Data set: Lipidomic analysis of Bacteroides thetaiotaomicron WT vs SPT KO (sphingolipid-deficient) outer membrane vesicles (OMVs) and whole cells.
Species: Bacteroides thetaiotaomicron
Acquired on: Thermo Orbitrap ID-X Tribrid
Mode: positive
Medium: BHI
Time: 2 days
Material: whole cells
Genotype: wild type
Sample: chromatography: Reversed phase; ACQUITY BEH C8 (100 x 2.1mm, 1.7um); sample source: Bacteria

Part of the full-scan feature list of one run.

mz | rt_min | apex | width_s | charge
572.489 | 7.05 | 5.0e5 | 3 | 1
668.432 | 7.11 | 3.2e6 | 3 | 1
579.460 | 7.18 | 6.0e5 | 7 | -
608.429 | 7.20 | 9.4e6 | 7 | 1
784.534 | 7.20 | 6.5e6 | 7 | 1
503.302 | 7.20 | 1.9e6 | 9 | 1
806.516 | 7.20 | 6.6e5 | 7 | 1
822.481 | 7.20 | 6.2e5 | 3 | 1
630.411 | 7.22 | 8.0e5 | 7 | 1
447.347 | 7.22 | 5.5e5 | 9 | 1
498.346 | 7.22 | 6.2e5 | 4 | 1
495.441 | 7.23 | 1.2e7 | 5 | 1
755.471 | 7.23 | 7.7e6 | 4 | 1
772.498 | 7.23 | 7.5e6 | 5 | 1
777.453 | 7.23 | 2.4e6 | 4 | 1
793.418 | 7.23 | 2.1e6 | 4 | 1
861.405 | 7.23 | 6.1e5 | 6 | 1
599.463 | 7.26 | 7.7e5 | 3 | 1
666.471 | 7.29 | 8.4e5 | 6 | -
680.450 | 7.30 | 1.5e6 | 5 | 1
634.444 | 7.33 | 8.8e5 | 5 | 1
682.448 | 7.33 | 9.7e6 | 3 | 1
704.430 | 7.33 | 6.7e5 | 3 | 1
553.390 | 7.36 | 1.9e6 | 3 | 1
512.431 | 7.39 | 8.2e5 | 4 | 1
713.523 | 7.41 | 6.7e5 | 3 | 1
570.473 | 7.41 | 5.9e5 | 3 | 1
622.444 | 7.43 | 1.1e8 | 3 | 1
644.426 | 7.43 | 1.1e7 | 3 | 1
1243.881 | 7.43 | 8.9e6 | 2 | 1
481.425 | 7.43 | 4.8e6 | 3 | 1
651.507 | 7.43 | 4.4e6 | 3 | 1
1265.863 | 7.43 | 2.6e6 | 2 | 1
641.418 | 7.43 | 1.7e6 | 3 | 2
660.392 | 7.43 | 1.6e6 | 3 | 1
706.397 | 7.43 | 1.3e6 | 3 | 1
728.379 | 7.43 | 1.1e6 | 4 | 1
666.408 | 7.43 | 1.0e6 | 4 | 1
1287.845 | 7.43 | 8.0e5 | 3 | 1
720.413 | 7.43 | 7.8e5 | 3 | 1
952.136 | 7.43 | 7.7e5 | 2 | 2
652.409 | 7.43 | 7.6e5 | 2 | 2
963.127 | 7.43 | 5.7e5 | 2 | 2
974.118 | 7.43 | 5.0e5 | 2 | 2
493.387 | 7.46 | 1.1e6 | 2 | 1
684.460 | 7.46 | 5.2e5 | 7 | 1
798.549 | 7.47 | 1.1e7 | 10 | 1
820.531 | 7.47 | 1.1e6 | 10 | 1
453.394 | 7.47 | 5.6e5 | 3 | 1
678.471 | 7.48 | 5.3e5 | 3 | 1
786.513 | 7.49 | 1.4e7 | 4 | 1
769.487 | 7.49 | 1.3e7 | 4 | 1
613.479 | 7.49 | 6.3e6 | 6 | 1
635.461 | 7.49 | 5.5e6 | 5 | 1
791.469 | 7.49 | 3.8e6 | 5 | 1
1390.923 | 7.49 | 7.8e5 | 3 | 1
595.468 | 7.49 | 5.9e5 | 3 | 1
509.456 | 7.50 | 1.9e7 | 4 | 1
807.434 | 7.50 | 2.6e6 | 5 | 1
875.421 | 7.50 | 6.1e5 | 7 | 1
813.450 | 7.51 | 5.1e5 | 7 | 1
836.496 | 7.54 | 7.2e5 | 10 | 1
694.466 | 7.55 | 2.7e6 | 5 | 1
531.408 | 7.55 | 1.5e6 | 2 | 1
528.499 | 7.55 | 6.3e5 | 5 | 1
553.390 | 7.55 | 5.8e5 | 3 | 1
550.481 | 7.56 | 1.5e6 | 3 | 1
680.486 | 7.57 | 9.3e5 | 4 | 1
441.298 | 7.60 | 3.1e6 | 7 | 1
569.385 | 7.60 | 6.5e5 | 3 | 1
648.460 | 7.64 | 1.3e6 | 7 | 1
680.424 | 7.65 | 8.0e5 | 7 | 1
526.447 | 7.67 | 5.4e6 | 3 | 1
548.429 | 7.68 | 1.8e6 | 3 | 1
696.464 | 7.68 | 1.8e6 | 3 | 1
567.406 | 7.70 | 9.4e5 | 5 | 1
665.523 | 7.70 | 1.1e7 | 3 | 1
527.413 | 7.70 | 1.3e6 | 3 | 1
687.505 | 7.70 | 1.0e6 | 6 | -
742.395 | 7.70 | 8.5e5 | 8 | 1
562.450 | 7.70 | 5.5e5 | 3 | 1
636.460 | 7.71 | 1.7e8 | 3 | 1
658.442 | 7.71 | 1.2e7 | 4 | 1
495.441 | 7.71 | 6.5e6 | 3 | 1
1293.894 | 7.71 | 3.5e6 | 3 | 1
655.434 | 7.71 | 2.3e6 | 3 | 2
674.407 | 7.71 | 1.6e6 | 4 | 1
720.413 | 7.71 | 1.4e6 | 4 | 1
1300.976 | 7.71 | 1.3e6 | 2 | 1
973.160 | 7.71 | 9.1e5 | 3 | 2
734.428 | 7.71 | 7.1e5 | 4 | 1
1294.395 | 7.71 | 7.0e5 | 2 | 1
664.528 | 7.71 | 6.4e5 | 7 | -
1315.877 | 7.71 | 5.7e5 | 3 | 1
666.425 | 7.71 | 5.5e5 | 3 | 2
1309.859 | 7.71 | 5.1e5 | 2 | 1
1271.912 | 7.72 | 2.5e7 | 2 | 1
984.151 | 7.72 | 6.5e5 | 3 | 2
694.513 | 7.72 | 5.2e5 | 5 | 1
698.475 | 7.72 | 6.7e5 | 3 | 1
597.484 | 7.73 | 1.6e6 | 4 | 1
834.547 | 7.73 | 1.4e6 | 3 | 1
1448.018 | 7.73 | 1.2e6 | 4 | 1
619.466 | 7.73 | 1.0e6 | 4 | 1
743.486 | 7.73 | 5.7e5 | 3 | 2
812.565 | 7.74 | 1.4e7 | 4 | 1
850.512 | 7.74 | 6.6e5 | 3 | 1
271.227 | 7.74 | 5.2e5 | 3 | -
502.447 | 7.74 | 1.6e6 | 6 | 1
467.410 | 7.74 | 1.5e6 | 6 | -
523.472 | 7.75 | 1.7e7 | 4 | 1
800.529 | 7.75 | 1.4e7 | 4 | 1
783.502 | 7.75 | 1.2e7 | 4 | 1
805.484 | 7.75 | 2.9e6 | 4 | 1
1418.955 | 7.75 | 2.3e6 | 5 | 1
627.495 | 7.76 | 2.1e7 | 3 | 1
649.476 | 7.76 | 1.5e7 | 3 | 1
644.521 | 7.76 | 1.9e6 | 3 | 1
1262.947 | 7.76 | 1.6e6 | 2 | 1
821.449 | 7.76 | 1.6e6 | 5 | 1
692.486 | 7.76 | 8.7e5 | 3 | 1
728.955 | 7.76 | 6.5e5 | 6 | 2
1275.964 | 7.76 | 6.4e5 | 2 | 1
685.548 | 7.76 | 5.3e5 | 2 | 1
609.484 | 7.76 | 1.7e6 | 3 | 1
542.514 | 7.78 | 2.8e6 | 3 | 1
507.402 | 7.80 | 3.4e6 | 4 | 1
665.442 | 7.82 | 1.0e6 | 3 | 1
708.481 | 7.82 | 4.2e6 | 4 | 1
619.466 | 7.83 | 5.7e5 | 3 | -
564.496 | 7.84 | 2.9e6 | 6 | 1
694.502 | 7.85 | 7.0e5 | 3 | 1
662.476 | 7.85 | 2.0e6 | 8 | 1
652.515 | 7.85 | 8.0e5 | 4 | 1
441.298 | 7.88 | 2.4e6 | 8 | 1
597.484 | 7.88 | 1.5e6 | 6 | 1
533.418 | 7.90 | 6.2e5 | 3 | 1
581.421 | 7.92 | 8.7e6 | 3 | 1
541.429 | 7.92 | 3.5e6 | 3 | 1
576.466 | 7.92 | 1.6e6 | 3 | 1
701.521 | 7.92 | 1.4e6 | 6 | 1
826.581 | 7.95 | 8.1e6 | 3 | 1
540.462 | 7.95 | 5.9e6 | 3 | 1
633.482 | 7.95 | 2.1e6 | 6 | 1
562.444 | 7.95 | 1.5e6 | 3 | 1
694.439 | 7.95 | 8.2e5 | 5 | 1
756.410 | 7.95 | 1.1e6 | 5 | 1
1476.049 | 7.95 | 9.0e5 | 3 | 1
848.563 | 7.95 | 8.2e5 | 3 | 1
1189.931 | 7.95 | 6.5e5 | 4 | 1
669.449 | 7.96 | 3.6e6 | 4 | 2
734.428 | 7.96 | 1.6e6 | 5 | 1
748.444 | 7.96 | 9.0e5 | 5 | 1
1341.401 | 7.96 | 6.2e5 | 4 | 2
1285.928 | 7.96 | 5.5e5 | 4 | 1
698.426 | 7.96 | 5.2e5 | 5 | 2
650.475 | 7.97 | 2.6e8 | 4 | 1
672.458 | 7.97 | 1.4e7 | 4 | 1
509.457 | 7.97 | 8.2e6 | 4 | 1
1321.926 | 7.97 | 7.0e6 | 3 | 1
688.423 | 7.97 | 2.2e6 | 5 | 1
1005.174 | 7.97 | 1.3e6 | 3 | 2
1318.918 | 7.97 | 1.2e6 | 3 | 2
1329.908 | 7.97 | 1.2e6 | 3 | 2
1322.427 | 7.97 | 1.1e6 | 4 | 1
680.440 | 7.97 | 1.1e6 | 4 | 2
1343.907 | 7.97 | 9.3e5 | 4 | 1
1332.914 | 7.97 | 5.5e5 | 4 | 1
1299.943 | 7.97 | 5.4e7 | 4 | 1
679.539 | 7.97 | 1.4e7 | 6 | 1
1329.007 | 7.97 | 2.7e6 | 3 | 1
994.183 | 7.97 | 1.9e6 | 4 | 2
1337.891 | 7.97 | 8.7e5 | 4 | 2
1300.445 | 7.97 | 6.5e5 | 3 | 1
708.529 | 7.97 | 5.7e5 | 4 | 1
1310.935 | 7.97 | 5.4e5 | 3 | 2
1016.165 | 7.98 | 5.5e5 | 4 | 2
678.543 | 7.99 | 5.1e5 | 4 | -
1320.255 | 7.99 | 5.0e5 | 2 | 1
1260.968 | 7.99 | 8.9e5 | 4 | 1
611.499 | 8.00 | 5.1e6 | 5 | 1
556.530 | 8.00 | 3.3e6 | 6 | -
1019.846 | 8.01 | 4.3e6 | 2 | 1
1446.986 | 8.01 | 2.3e6 | 3 | 1
516.462 | 8.02 | 1.8e7 | 3 | 1
481.425 | 8.02 | 1.4e7 | 3 | 1
537.488 | 8.02 | 9.4e6 | 3 | 1
814.545 | 8.02 | 8.9e6 | 3 | 1
797.518 | 8.02 | 7.0e6 | 3 | 1
1290.979 | 8.02 | 7.0e6 | 3 | 1
285.242 | 8.02 | 5.1e6 | 3 | 1
271.227 | 8.02 | 4.5e6 | 3 | 1
499.436 | 8.02 | 2.0e6 | 3 | 1
819.500 | 8.02 | 1.5e6 | 4 | 1
664.967 | 8.02 | 7.2e5 | 4 | 2
1014.891 | 8.02 | 5.7e5 | 2 | 1
641.510 | 8.03 | 6.6e7 | 3 | 1
663.492 | 8.03 | 2.8e7 | 3 | 1
658.537 | 8.03 | 7.2e6 | 3 | 1
623.499 | 8.03 | 4.9e6 | 3 | 1
1303.995 | 8.03 | 4.7e6 | 2 | 1
1299.039 | 8.03 | 2.2e6 | 2 | 1
1161.921 | 8.03 | 1.2e6 | 2 | 1
706.502 | 8.03 | 1.1e6 | 4 | 1
835.465 | 8.03 | 1.0e6 | 4 | 1
1282.013 | 8.03 | 9.7e5 | 2 | 1
1312.958 | 8.03 | 6.9e5 | 3 | 1
299.258 | 8.03 | 6.7e5 | 5 | 1
1319.960 | 8.03 | 5.0e5 | 2 | 1
679.457 | 8.04 | 1.3e6 | 5 | 1
557.533 | 8.04 | 1.2e6 | 6 | -
1076.941 | 8.06 | 1.0e6 | 5 | 1
521.418 | 8.07 | 1.0e7 | 7 | 1
537.392 | 8.08 | 5.0e5 | 5 | 1
722.497 | 8.09 | 2.8e6 | 3 | 1
634.485 | 8.09 | 6.0e5 | 3 | 1
611.500 | 8.10 | 5.7e6 | 3 | 1
578.512 | 8.11 | 2.7e6 | 5 | 1
688.492 | 8.11 | 6.7e5 | 3 | 1
441.298 | 8.13 | 1.8e6 | 6 | 1
676.491 | 8.14 | 1.8e6 | 7 | 1
712.491 | 8.14 | 7.1e5 | 3 | 1
770.426 | 8.16 | 1.1e6 | 12 | 1
1313.960 | 8.16 | 1.1e6 | 3 | 1
708.455 | 8.16 | 1.0e6 | 11 | 1
748.444 | 8.17 | 1.5e6 | 10 | -
664.465 | 8.17 | 8.6e5 | 3 | -
1346.949 | 8.17 | 5.9e5 | 2 | 1
712.442 | 8.17 | 5.3e5 | 9 | -
1357.938 | 8.17 | 5.1e5 | 2 | -
693.554 | 8.17 | 1.6e7 | 3 | 1
1357.038 | 8.17 | 1.9e6 | 3 | 1
697.996 | 8.17 | 5.8e5 | 3 | 2
715.536 | 8.18 | 1.6e6 | 3 | 1
576.460 | 8.20 | 3.2e6 | 3 | 1
554.478 | 8.21 | 1.3e7 | 3 | 1
647.497 | 8.21 | 7.1e6 | 3 | 1
642.542 | 8.21 | 1.1e6 | 3 | 1
625.515 | 8.21 | 1.4e7 | 3 | 1
1288.999 | 8.21 | 2.3e6 | 3 | 1
1217.962 | 8.21 | 1.8e6 | 2 | 1
762.460 | 8.21 | 8.1e5 | 10 | 1
1371.938 | 8.21 | 7.4e5 | 7 | -
1037.690 | 8.21 | 6.7e5 | 4 | 1
1368.930 | 8.21 | 6.0e5 | 3 | 2
749.447 | 8.21 | 5.9e5 | 10 | 1
686.473 | 8.22 | 1.2e7 | 8 | 1
1350.458 | 8.22 | 1.3e6 | 3 | 1
1026.197 | 8.22 | 1.2e6 | 3 | 2
703.442 | 8.22 | 8.2e5 | 10 | -
1357.939 | 8.22 | 7.2e5 | 3 | 2
694.456 | 8.22 | 7.0e5 | 9 | 1
705.447 | 8.22 | 5.0e5 | 10 | 2
664.491 | 8.23 | 2.4e8 | 3 | 1
1327.974 | 8.23 | 5.9e7 | 3 | 1
523.472 | 8.23 | 6.6e6 | 3 | 1
1349.957 | 8.23 | 5.5e6 | 3 | 1
683.465 | 8.23 | 3.4e6 | 4 | 2
1015.207 | 8.23 | 2.4e6 | 3 | 2
1346.948 | 8.23 | 1.3e6 | 3 | 2
1365.922 | 8.23 | 9.9e5 | 3 | 1
1328.476 | 8.23 | 8.5e5 | 2 | 1
1319.009 | 8.23 | 5.6e6 | 3 | 1
637.515 | 8.23 | 1.3e6 | 3 | 1
1372.940 | 8.23 | 8.0e5 | 4 | -
1366.424 | 8.23 | 6.6e5 | 3 | 2
1369.933 | 8.23 | 5.7e5 | 4 | 1
1338.964 | 8.23 | 5.7e5 | 2 | 2
678.982 | 8.23 | 5.1e5 | 3 | 2
655.526 | 8.24 | 2.2e7 | 3 | 1
677.507 | 8.24 | 8.5e6 | 3 | 1
672.552 | 8.24 | 2.6e6 | 3 | 1
702.438 | 8.24 | 2.0e6 | 10 | -
694.957 | 8.24 | 6.8e5 | 8 | 2
1341.992 | 8.24 | 5.7e5 | 3 | -
1037.189 | 8.24 | 5.2e5 | 4 | -
555.444 | 8.25 | 5.8e5 | 3 | 1
595.437 | 8.26 | 7.8e5 | 2 | 1
540.535 | 8.26 | 6.9e5 | 3 | 1
720.518 | 8.27 | 1.1e6 | 3 | 1
530.478 | 8.29 | 3.4e7 | 3 | 1
1047.878 | 8.29 | 2.7e7 | 5 | 1
535.433 | 8.29 | 2.2e7 | 7 | 1
495.441 | 8.29 | 2.2e7 | 3 | 1
299.258 | 8.29 | 8.8e6 | 3 | 1
271.227 | 8.29 | 6.4e6 | 3 | 1
513.451 | 8.29 | 3.5e6 | 3 | 1
1042.923 | 8.29 | 1.4e6 | 3 | 1
551.407 | 8.29 | 1.1e6 | 8 | 1
570.546 | 8.30 | 2.7e6 | 5 | 1
1104.972 | 8.31 | 2.4e6 | 3 | 1
592.528 | 8.31 | 1.6e6 | 3 | 1
568.494 | 8.31 | 6.3e5 | 3 | 1
536.165 | 8.32 | 7.4e5 | 3 | 1
285.242 | 8.34 | 4.4e6 | 3 | 1
738.507 | 8.34 | 6.6e5 | 3 | 1
953.742 | 8.35 | 8.9e5 | 8 | 1
609.449 | 8.35 | 5.2e5 | 3 | 1
702.507 | 8.36 | 1.2e6 | 3 | 1
707.570 | 8.37 | 6.1e6 | 3 | 1
726.507 | 8.38 | 1.2e6 | 3 | 1
729.552 | 8.38 | 6.1e5 | 3 | 1
568.494 | 8.41 | 1.0e7 | 3 | 1
639.531 | 8.41 | 2.3e6 | 3 | 1
590.476 | 8.41 | 1.3e6 | 3 | 1
606.441 | 8.41 | 5.7e5 | 3 | 1
561.449 | 8.43 | 1.8e6 | 3 | 1
441.298 | 8.44 | 2.0e6 | 8 | 1
690.507 | 8.45 | 2.1e6 | 3 | 1
722.471 | 8.46 | 1.3e6 | 5 | 1
550.629 | 8.46 | 8.3e5 | 3 | 1
784.442 | 8.46 | 1.3e6 | 6 | 1
1058.212 | 8.46 | 1.0e6 | 3 | 2
554.551 | 8.46 | 9.7e5 | 3 | 1
726.457 | 8.46 | 8.1e5 | 4 | 2
737.448 | 8.46 | 7.8e5 | 4 | 2
661.513 | 8.46 | 6.9e5 | 3 | 1
846.412 | 8.46 | 5.3e5 | 5 | -
700.489 | 8.47 | 1.8e7 | 3 | 1
716.454 | 8.47 | 2.9e6 | 4 | 1
762.459 | 8.47 | 1.7e6 | 4 | 1
708.472 | 8.47 | 1.2e6 | 3 | 2
1388.976 | 8.47 | 1.0e6 | 3 | 1
1341.990 | 8.47 | 8.6e5 | 3 | 1
1389.480 | 8.47 | 7.8e5 | 3 | 2
719.463 | 8.47 | 7.7e5 | 4 | 2
1407.952 | 8.47 | 5.3e5 | 2 | 1
678.506 | 8.48 | 2.3e8 | 3 | 1
1356.006 | 8.48 | 5.6e7 | 2 | 1
1377.988 | 8.48 | 6.7e6 | 3 | 1
537.488 | 8.48 | 5.5e6 | 3 | 1
697.481 | 8.48 | 4.6e6 | 3 | 2
1036.230 | 8.48 | 2.3e6 | 3 | 2
1047.221 | 8.48 | 1.8e6 | 3 | 2
1374.980 | 8.48 | 1.6e6 | 2 | 2
1378.489 | 8.48 | 1.6e6 | 2 | 1
1399.970 | 8.48 | 1.3e6 | 3 | 1
1393.953 | 8.48 | 9.9e5 | 3 | 1
776.475 | 8.48 | 9.2e5 | 4 | 1
1356.508 | 8.48 | 9.2e5 | 2 | 1
1394.455 | 8.48 | 7.6e5 | 2 | 2
1404.946 | 8.48 | 7.0e5 | 2 | 2
1366.997 | 8.48 | 6.7e5 | 2 | 2
1376.317 | 8.48 | 6.0e5 | 2 | 1
1055.204 | 8.48 | 5.7e5 | 3 | 2
1066.195 | 8.48 | 5.6e5 | 3 | 2
1376.651 | 8.48 | 5.1e5 | 2 | 3
1396.962 | 8.48 | 1.2e6 | 3 | 2
1385.971 | 8.48 | 1.0e6 | 3 | 2
556.494 | 8.50 | 6.1e5 | 7 | -
584.561 | 8.50 | 2.8e6 | 3 | 1
606.543 | 8.50 | 2.2e6 | 2 | 1
1133.003 | 8.52 | 2.0e6 | 2 | 1
734.533 | 8.52 | 8.0e5 | 3 | 1
1061.894 | 8.52 | 5.8e5 | 3 | 1
299.258 | 8.54 | 1.3e7 | 3 | 1
285.242 | 8.54 | 1.1e7 | 3 | 1
544.494 | 8.54 | 6.4e7 | 3 | 1
1075.909 | 8.54 | 4.2e7 | 4 | 1
509.456 | 8.54 | 3.5e7 | 3 | 1
549.449 | 8.54 | 2.7e7 | 8 | 1
527.467 | 8.54 | 5.9e6 | 3 | 1
1070.954 | 8.54 | 3.3e6 | 3 | 1
565.423 | 8.54 | 1.4e6 | 7 | 1
611.420 | 8.55 | 8.9e5 | 3 | 1
669.542 | 8.55 | 6.0e5 | 3 | 1
313.274 | 8.56 | 6.2e6 | 3 | 1
271.227 | 8.56 | 4.4e6 | 3 | 1
968.761 | 8.57 | 6.6e5 | 10 | -
532.440 | 8.59 | 8.9e5 | 3 | 1
515.413 | 8.59 | 1.1e6 | 3 | 1
537.395 | 8.59 | 6.5e5 | 5 | 1
967.758 | 8.60 | 1.1e6 | 9 | -
716.523 | 8.60 | 9.9e5 | 3 | 1
623.465 | 8.61 | 6.7e5 | 3 | 1
740.523 | 8.63 | 8.3e5 | 3 | 1
611.465 | 8.65 | 7.3e5 | 3 | 1
587.465 | 8.66 | 5.7e5 | 3 | 1
692.523 | 8.67 | 4.6e6 | 6 | 1
441.298 | 8.67 | 2.2e6 | 7 | -
704.523 | 8.68 | 1.5e6 | 5 | 1
575.465 | 8.69 | 1.3e6 | 4 | 1
442.301 | 8.69 | 6.3e5 | 7 | 1
1089.925 | 8.72 | 1.2e6 | 5 | 1
570.509 | 8.74 | 5.2e5 | 7 | 1
558.509 | 8.78 | 8.5e7 | 3 | 1
1103.940 | 8.78 | 4.0e7 | 3 | 1
523.472 | 8.78 | 3.8e7 | 3 | 1
563.464 | 8.78 | 3.5e7 | 9 | 1
299.258 | 8.78 | 3.1e7 | 2 | 1
541.483 | 8.78 | 6.9e6 | 3 | 1
1098.985 | 8.78 | 4.1e6 | 2 | 1
579.439 | 8.78 | 1.3e6 | 9 | 1
625.435 | 8.78 | 1.2e6 | 3 | 1
639.451 | 8.78 | 7.7e5 | 3 | 1
599.536 | 8.78 | 5.7e5 | 3 | 1
693.423 | 8.78 | 5.5e5 | 3 | 1
754.619 | 8.80 | 9.1e5 | 3 | 1
982.777 | 8.81 | 7.9e5 | 11 | -
981.773 | 8.83 | 1.1e6 | 12 | -
